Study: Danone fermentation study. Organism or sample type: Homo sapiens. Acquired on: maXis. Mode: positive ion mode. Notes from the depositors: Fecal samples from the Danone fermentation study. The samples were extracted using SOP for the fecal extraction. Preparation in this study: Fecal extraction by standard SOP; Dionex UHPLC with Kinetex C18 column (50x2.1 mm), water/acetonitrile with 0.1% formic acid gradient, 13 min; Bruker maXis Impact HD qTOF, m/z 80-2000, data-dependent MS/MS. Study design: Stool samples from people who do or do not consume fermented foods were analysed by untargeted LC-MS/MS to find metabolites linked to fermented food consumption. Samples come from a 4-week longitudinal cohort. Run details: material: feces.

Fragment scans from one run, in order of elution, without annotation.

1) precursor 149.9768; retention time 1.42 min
strong (>30%): 149.9768
medium (5-30%): 96.0134 105.0392 106.0342 126.9753 127.0419 128.0179 130.9991 134.1003 134.9621 135.0487 143.0032
weak (<5%): 77.0409

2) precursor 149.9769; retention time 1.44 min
strong (>30%): 105.0323 149.9765
medium (5-30%): 89.0634 95.0478 106.0374 108.9151 122.0194 128.0223 132.0043 142.9828 143.0399
weak (<5%): 99.0015 126.9701 138.9420

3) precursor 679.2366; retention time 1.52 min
strong (>30%): 337.1042 365.1345
medium (5-30%): 338.1060 366.1442
weak (<5%): 139.0388 197.0103 203.0020 269.9841 282.0272 313.0493 336.2105 344.8854 364.9106 366.0872 367.1440 367.9901 404.0632 417.1538 423.1329 438.0746 457.1624 471.1418 480.0026 480.9872 500.0403 523.0896 542.4986 543.9282 544.1530 545.0696 553.0682 578.1301 613.0003 615.1590 666.1274 666.7130

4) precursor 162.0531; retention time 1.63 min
strong (>30%): 162.0560
medium (5-30%): 105.0315 105.0496 116.0433 134.0584 144.0207 144.0442 147.0457
weak (<5%): 117.0502 148.0062

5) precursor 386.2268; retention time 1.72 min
strong (>30%): 386.2285
medium (5-30%): 83.0590 83.0833 110.0698 123.0461 139.0369 156.0722 177.0008 179.9929 184.0204 190.0532 197.0083 212.1229 235.1138 236.9902 251.0429 266.1146 267.1611 287.0831 294.1709 307.1075 310.0004 331.0374 340.1978 340.2187 341.2702 343.0552 367.1292 384.1947
weak (<5%): 84.0479 168.0747 173.0938 219.8627 263.1348 268.0638 333.0829

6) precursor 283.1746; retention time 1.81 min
strong (>30%): 89.0586 177.1130
medium (5-30%): 115.0347 121.0958 127.0343 127.1340 133.0828 134.0933 149.0545 151.0905 161.0528 167.0712 174.0930 177.0852 181.0834 185.0333 187.0294 194.0653 198.1482 205.9990 207.0963 213.9619 218.8334 236.9593 237.9873 239.1025 239.1481 245.8763 247.2000 259.0378 260.1221 264.0889 264.1329 265.9958 273.0511 281.1749

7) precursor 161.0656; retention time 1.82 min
strong (>30%): 161.0632
medium (5-30%): 100.0097 105.0349 112.9898 125.0853 133.0220 137.1043 138.0360 139.0504 140.0422 141.0193 147.0318 147.0804 148.0597 151.0385 159.0277

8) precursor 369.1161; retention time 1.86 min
strong (>30%): 369.1113
medium (5-30%): 120.0819 121.0672 149.0798 181.0508 187.0034 199.0767 223.1009 226.9601 229.0462 233.0692 237.0944 282.1047 304.1034 313.3810 321.1225 324.1194 332.0562 366.1427 367.1385
weak (<5%): 127.0884 137.0622 145.0269 147.1141 163.1493 171.0983 231.0280 234.0715 234.1644 239.1257 307.1286 311.1423 324.1969 339.2046 339.2289 351.0379

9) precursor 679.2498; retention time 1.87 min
strong (>30%): 337.1041 365.1346
medium (5-30%): 338.1108 366.1343
weak (<5%): 94.1003 113.0643 143.0654 149.0601 160.9891 163.0754 203.0921 243.0972 245.9764 251.2467 265.0332 310.1406 312.1053 328.1531 334.1290 335.0676 337.0304 352.0274 367.1286 369.1078 370.0383 385.0903 388.0681 401.1636 457.6792 458.0600 501.1672 509.0140 526.0392 559.7323 654.0758 675.8437

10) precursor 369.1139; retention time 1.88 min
strong (>30%): 369.1119
medium (5-30%): 114.1010 155.1071 179.0338 183.0328 193.0559 233.0766 243.1105 286.0718 287.0893 290.9507 302.1059 303.1561 304.8768 321.1173 363.2462 367.1407
weak (<5%): 118.0916 124.0452 124.1048 136.0756 169.0164 172.0829 201.0791 206.0578 228.0518 233.0510 283.9965 287.1448 306.0696 306.8224 321.0592 325.0939 335.1399 352.1010 352.8199

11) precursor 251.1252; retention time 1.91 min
strong (>30%): 251.1263
medium (5-30%): 99.0031 132.0781 135.0234 138.0927 147.0415 177.0585 180.1357 185.1660 187.0730 189.0400 189.0923 191.0392 191.0624 195.0330 195.0545 196.0369 204.0751 206.1172 211.0533 224.9779 228.9436 229.0558 246.9798 249.0613
weak (<5%): 188.0644

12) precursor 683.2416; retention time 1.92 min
strong (>30%): 337.1039 365.1340
medium (5-30%): 149.0573 338.1051 339.1093 362.1284 366.1392 367.1472
weak (<5%): 215.0882 230.0586 235.0536 243.0975 262.1078 271.0793 283.1131 306.0590 317.1215 322.1113 323.1497 337.0568 339.1918 344.0367 394.0964 398.9544 399.0458 402.0754 434.0501 441.9190 484.3836 487.4402 506.1588 528.5954 534.0049 562.0961 575.9854 663.8635

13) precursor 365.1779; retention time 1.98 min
strong (>30%): 167.0728 347.1706 365.1823
medium (5-30%): 124.0737 133.0674 136.1069 159.0932 165.0840 172.0764 173.1021 181.0324 183.0957 186.0886 187.1233 189.0417 199.0302 205.9947 215.0900 220.1171 224.9756 228.9263 236.1075 241.0477 255.9155 266.1741 274.1398 301.2244 314.0630 315.1353 338.2149 339.0904 346.0932 346.1588 363.1607 363.1924 363.3066

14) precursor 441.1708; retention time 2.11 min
strong (>30%): 441.1721
medium (5-30%): 99.9851 119.0715 137.1135 150.9717 157.0672 166.0660 167.0731 176.0551 187.0920 204.0682 211.0531 244.1314 247.1116 250.0828 259.0421 266.1093 269.1291 270.1431 277.1679 284.0607 307.0900 309.0321 312.1474 313.0734 315.1346 382.1101 394.1391 399.0024 402.1214 403.0920 408.1903 418.0900 421.1053 421.1630 436.1544

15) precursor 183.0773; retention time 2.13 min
strong (>30%): 183.0786
medium (5-30%): 84.0886 93.0695 95.0670 97.0667 97.9678 109.0639 113.9650 114.9524 114.9869 118.9381 127.0747 131.9675 136.0553 137.1181 141.9599 145.0112 147.0805 150.0496 151.0674 151.9226 159.9632 160.9035 161.0646 161.9665 164.1030 167.0564 170.0220 177.9826 181.0174

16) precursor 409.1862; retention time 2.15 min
strong (>30%): 95.0836 124.0674 132.1017 144.1051 150.0626 193.0854 215.1021 229.1171 248.0606 249.0435 281.0420 322.0938 327.1633 355.0583 360.0854 391.1596 391.1979 392.2078 393.2006 394.2107 407.1435 407.2177
medium (5-30%): 101.0622 139.0064 143.0870 171.0789 193.1465 201.1119 215.0386 218.1118 264.1209 278.0782 279.1656 293.1123 311.0273 318.9928

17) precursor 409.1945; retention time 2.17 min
strong (>30%): 391.1977 409.1954
medium (5-30%): 143.0764 149.0101 150.0496 177.0159 205.0973 209.1129 212.9827 235.0399 235.0985 264.1247 266.0323 278.0356 279.1656 291.0471 296.0484 299.8130 326.1138 330.0545 339.0324 342.8398 352.1349 356.1277 376.1217 389.2310 392.2176 400.0569 407.1880 407.2545
weak (<5%): 155.0815 227.0615 255.0543 292.0003 366.0848 401.7214

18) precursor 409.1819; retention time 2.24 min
strong (>30%): 409.1846
medium (5-30%): 86.0974 152.0665 255.0869 286.8220 311.0944 343.1445 391.1994 407.1824
weak (<5%): 109.0351 145.0239 157.0631 159.0665 160.0679 174.0579 189.0774 189.1384 190.9361 221.0971 245.1203 257.0931 260.0873 267.0402 269.1187 285.0685 298.2498 306.1068 317.1692 324.1122 325.1279 332.1664 335.1752 363.1712 387.0178 392.1916 406.0958

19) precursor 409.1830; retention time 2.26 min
strong (>30%): 407.1898 409.1888
medium (5-30%): 85.0287 124.0381 134.1522 139.0880 148.0896 154.0654 167.0849 177.0935 181.0616 181.0866 184.0694 191.0851 197.1205 211.0862 217.0732 219.0990 225.0033 230.0846 231.0227 233.0552 271.0826 273.1871 287.1621 293.0641 305.1820 313.1051 314.1781 339.0071 342.0319 345.7637 367.1028 389.1061 391.1969 406.7211

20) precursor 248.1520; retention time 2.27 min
strong (>30%): 155.1161 225.0926 229.1995 248.1502
medium (5-30%): 98.0564 105.0353 113.1126 119.0441 124.0853 129.1402 131.0502 132.0486 135.0460 140.1169 152.0910 155.0865 163.0843 172.0319 186.0650 188.0729 196.1240 197.1338 200.0287 200.0642 201.0926 203.1434 210.0687 215.0273 226.0340 226.0890 227.1485 230.1978 234.0646 239.0719 239.0990 240.1341

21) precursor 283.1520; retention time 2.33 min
strong (>30%): 283.1510
medium (5-30%): 236.0946 265.1440 266.1440 281.1355
weak (<5%): 97.1056 124.1116 143.0730 146.0996 151.0705 160.0381 167.0680 170.0656 172.0635 181.1536 184.1398 192.1846 196.0552 202.1125 209.1080 220.0753 222.0857 229.0602 237.0925 238.0283 239.0799 251.0402 252.0328 255.0292 258.9156 264.1884 281.1763

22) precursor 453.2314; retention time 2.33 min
strong (>30%): 453.2304
medium (5-30%): 105.0331 149.0574 152.0511 165.0222 181.0539 195.0638 197.0589 215.0276 221.1196 227.0794 231.0546 262.1043 281.0525 283.1530 301.1292 311.0975 312.1880 332.1048 334.0888 373.1414 413.0520 435.2189 436.2180 437.1422 437.2183
weak (<5%): 127.0386 170.0637 186.1859 253.1129 285.0247 285.0514 358.0783 437.1102 442.1844 451.1688

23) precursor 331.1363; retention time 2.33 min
strong (>30%): 149.0590
medium (5-30%): 149.0302 150.0627 331.1314
weak (<5%): 84.0711 105.0242 110.0720 116.9811 126.0642 128.0650 134.0222 143.0742 147.1197 151.0915 172.0720 207.0063 207.0670 217.1315 223.0777 235.0992 244.0432 247.1489 253.0578 259.0585 268.1571 279.1103 281.1992 288.1708 296.1165 298.8700 300.1838 300.6758 300.8718 306.9942 329.1502 329.1811

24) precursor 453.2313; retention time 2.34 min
strong (>30%): 435.2159 453.2320
medium (5-30%): 227.0554 231.0842 301.1184 305.0826 334.0948 391.1129 424.2173 436.2213 451.1487 451.2119
weak (<5%): 97.1023 121.0713 125.0953 145.0158 171.1051 216.0233 222.1235 240.0567 258.1375 264.1075 302.0732 308.1380 345.1169 348.1144 356.8517 367.0406 384.9891 385.1235 406.8376 433.2128 437.2343 440.1005 450.7249 451.7168

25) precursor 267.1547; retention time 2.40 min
strong (>30%): 267.1566
medium (5-30%): 233.1488 245.0647
weak (<5%): 85.0600 105.0352 106.0511 109.0674 118.0873 139.0311 144.0807 145.0464 150.0801 158.9607 164.0107 165.0525 180.9989 194.0870 204.0171 204.1440 209.0800 215.0215 221.0785 222.1027 223.0240 227.0762 228.1190 233.0536 243.1407 245.0375 248.0899 248.1207 250.1132 251.1231 252.1011 256.9405 264.1484

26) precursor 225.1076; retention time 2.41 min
strong (>30%): 225.1077
medium (5-30%): 86.0988 99.9378 109.0665 115.0194 119.0891 121.0605 143.0839 143.1031 148.1130 149.0920 150.0635 151.0697 164.0727 165.1318 166.0601 167.0528 178.0948 180.0446 180.0847 180.0998 180.1414 187.0192 190.9695 193.0945 195.0509 197.1564 205.0183 207.0734 207.1052 208.0875 209.1036 209.1201 209.1507 212.0504 220.9720

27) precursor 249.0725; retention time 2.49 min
strong (>30%): 249.0708
medium (5-30%): 88.0396 95.0487 117.0501 120.0808 137.0059 165.0882 176.0795 184.1427 201.0539 203.0591 207.0691 215.0224 225.1751 228.0861 241.0360
weak (<5%): 117.0667 131.9751 141.0142 148.0934 162.0831 173.0103 175.1401 176.1333 177.0385 184.0837 189.0301 193.0196 193.0730 197.0081 203.0956 203.1261 220.0590 227.0688 228.1376 233.0565

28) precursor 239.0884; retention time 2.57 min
strong (>30%): 239.0902
medium (5-30%): 89.0601 105.0304 106.0745 113.0613 116.0485 129.1653 133.1032 135.0418 137.1297 148.0802 163.0717 171.0808 171.9372 175.0708 176.0831 179.1089 197.0154 206.0451 215.0507 222.1636 223.0972 225.0837
weak (<5%): 164.0723

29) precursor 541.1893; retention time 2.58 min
strong (>30%): 337.1045 541.1877
medium (5-30%): 116.0712 133.1023 149.0645 160.0739 163.0745 181.0504 187.0909 209.0665 219.0841 225.1084 243.1187 251.0902 255.1193 267.0954 267.1580 269.1918 285.0155 290.9917 293.0555 321.9393 327.1335 329.0807 338.0807 469.1981 479.1152 497.2387 498.4848 516.8643 523.2768 525.2748 538.2871 539.1857 539.2205 539.2628

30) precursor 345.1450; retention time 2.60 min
strong (>30%): 163.0746 345.1423
medium (5-30%): 105.0340 142.0466 143.0356 164.0810 181.0487 189.0643 199.1867 204.0626 213.0738 287.1931 343.1250
weak (<5%): 101.0225 114.1245 122.0260 124.0733 145.0186 151.0443 169.1820 184.0248 185.1179 205.0551 218.0140 223.0790 254.0806 262.0962 269.0778 291.1177 298.1204 303.0929 312.1133 326.0780 326.1764 327.2348 328.1275

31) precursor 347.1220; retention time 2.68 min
strong (>30%): 347.1250
medium (5-30%): 104.1042 105.0333 120.0441 120.0898 123.0438 136.0628 138.0625 139.1111 147.0759 149.0611 160.9850 166.0592 189.1041 207.0627 209.1227 215.0781 217.1098 221.0594 225.0875 227.0686 247.1159 249.1201 269.0557 270.0555 274.0779 276.8339 287.1012 291.1597 293.0858 301.1194 304.9806 308.0544 320.1340 327.1929 345.1439

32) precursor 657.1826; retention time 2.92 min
strong (>30%): 137.0604 163.0381 177.0529 299.0556 303.0860 491.1202
medium (5-30%): 127.0281 133.0851 138.0692 149.0589 153.0545 164.0432 173.0244 178.0579 191.0364 207.0305 267.1652 285.0636 286.0784 295.0715 297.0832 299.0220 323.0566 337.1044 340.1130 345.0864 355.0999 378.1092 413.6546 417.1925 419.1175 429.1538 492.1246 574.2118 654.4208 657.1844

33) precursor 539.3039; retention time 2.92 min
strong (>30%): 539.3038
medium (5-30%): 97.0274 106.0365 175.0361 175.0739 181.0531 196.0992 207.1410 223.0766 225.1084 247.0915 279.1570 285.1021 292.0517 337.1032 355.2898 358.0708 362.1777 368.2556 390.0892 398.0591 449.1632 454.2379 473.0853 478.5150 507.5029 519.0220 523.2113 523.3055 523.7927 527.2237 536.2577 536.2930 537.7391
weak (<5%): 149.0231 199.0622

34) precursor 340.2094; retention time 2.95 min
strong (>30%): 89.0597 133.0855 163.0751 338.1064
medium (5-30%): 80.0543 102.0696 105.0327 107.0730 124.0812 155.1003 164.1041 165.0730 177.1114 182.0818 189.1084 199.1252 312.7979 325.1165
weak (<5%): 116.0731 137.0975 141.0863 146.0953 159.0609 159.0830 186.1087 189.0883 197.9395 211.1005 213.1209 245.0693 264.1975 282.0677 294.1324 311.0142 320.1903 338.2134

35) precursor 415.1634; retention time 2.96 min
strong (>30%): 227.0582 245.0695 263.0817 415.1666
medium (5-30%): 116.0711 126.9228 137.0644 141.0664 149.0591 154.1250 159.0495 167.0710 171.0331 177.0942 181.0518 190.0609 205.0939 208.1115 209.0506 217.0834 228.0631 244.0708 246.0690 249.0984 249.2162 262.0102 264.0854 269.0955 271.2163 299.1693 318.1620 321.0811 328.0964 339.0929 413.1258 413.2056

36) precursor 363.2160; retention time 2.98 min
strong (>30%): 137.0584 163.0738 327.2133 363.2131
medium (5-30%): 111.0766 123.1148 131.0862 136.0843 139.0356 149.0578 151.1214 163.0379 167.1505 185.0781 187.1130 195.0948 214.1305 218.1379 223.1507 231.0750 243.0974 245.1156 247.1426 262.1146 263.0784 271.2361 272.1683 276.1416 279.0885 285.1264 291.0427 291.1251 309.1769 326.8570 343.1722 347.2459

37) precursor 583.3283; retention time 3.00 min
strong (>30%): 583.3306
medium (5-30%): 177.0521 179.0330 182.0881 207.0524 223.0634 245.0679 263.1405 265.1339 266.1461 267.1533 268.1701 269.1291 272.1578 317.1278 336.7272 337.0972 338.1058 339.1501 351.1257 357.1997 394.1268 395.1964 404.0364 404.0926 420.1086 482.1874 491.1322 492.6026 581.1902 581.3057
weak (<5%): 207.1274 354.2072 362.1524 395.2379 470.2731

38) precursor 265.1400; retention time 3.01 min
strong (>30%): 265.1401
weak (<5%): 81.0758 84.0790 95.0899 109.1063 110.1064 121.1009 137.0613 145.0647 146.0599 155.0444 167.1072 173.0556 187.0544 187.1227 189.0484 190.0470 197.0099 198.1057 200.1378 204.0793 205.0834 206.0873 208.0542 209.1112 216.0693 220.1653 224.1106 229.0723 230.0659 231.1010 235.0486 243.1012 246.1616 248.1670 249.1109

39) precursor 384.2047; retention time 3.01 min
strong (>30%): 258.1370 384.2031
medium (5-30%): 89.0613 134.0890 166.0886 243.1106 382.1906 382.2160
weak (<5%): 114.0636 133.0861 134.0448 137.0626 141.9721 161.0962 169.0758 177.1094 181.0846 200.1250 203.0419 207.0595 213.1334 232.1319 250.0811 254.0941 257.1351 265.1375 280.0976 318.1469 323.1031 337.1678 341.1435 347.1891 357.7578 367.0750 373.2110

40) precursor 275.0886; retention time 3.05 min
strong (>30%): 107.0477 275.0921
medium (5-30%): 105.0331 118.9199 130.0627 147.1090 149.0602 155.1091 169.0483 173.0970 193.0786 193.0996 199.0270 213.0947 217.0404 217.8674 221.1543 223.1338 227.0267 239.0235 239.1657 246.1327 257.0396 273.1645
weak (<5%): 184.0738 197.1367 203.0683 251.0865 252.1257
